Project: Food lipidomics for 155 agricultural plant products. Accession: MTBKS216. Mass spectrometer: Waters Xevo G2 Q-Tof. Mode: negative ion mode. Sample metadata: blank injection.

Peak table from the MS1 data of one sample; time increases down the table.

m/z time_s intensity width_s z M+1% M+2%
142.882 817 2.4e2 4 - - -
322.712 817 2.9e2 1 - - -
106.041 817 2.5e2 4 - - -
203.941 818 2.8e2 3 - - -
269.856 818 2.0e2 2 - - -
166.903 818 5.0e2 3 - - -
230.761 818 3.0e2 2 - - -
252.997 818 2.6e2 3 - - -
164.842 818 1.1e2 2 - - -
178.975 818 3.0e2 3 - - -
299.004 818 2.0e2 3 - - -
221.797 818 3.1e2 1 - - -
214.961 818 2.6e2 2 - - -
190.927 819 2.1e2 3 - - -
182.955 819 1.8e2 2 - - -
184.919 820 4.2e2 3 - - -
168.902 820 3.0e2 2 - - -
137.009 820 2.6e2 3 - - -
228.981 820 3.4e2 3 - - -
184.915 820 3.4e2 4 - - -
230.771 820 3.5e2 2 - - -
236.764 820 3.0e2 2 - - -
160.845 821 3.3e2 3 - - -
203.941 821 2.8e2 3 - - -
221.845 821 1.4e2 1 - - -
205.940 821 2.7e2 2 - - -
322.708 822 3.6e2 2 - - -
280.817 822 3.0e2 2 - - -
124.051 822 1.7e2 3 - - -
146.942 822 2.4e2 2 - - -
106.043 822 2.2e2 3 - - -
166.908 823 4.0e2 4 - - -
187.863 823 4.4e2 4 - - -
174.955 824 2.3e2 2 - - -
184.949 824 1.2e2 3 - - -
144.880 824 3.7e2 2 - - -
230.766 824 2.9e2 2 - - -
178.978 824 2.8e2 2 - - -
224.889 824 2.3e2 2 - - -
223.800 824 5.0e2 2 - - -
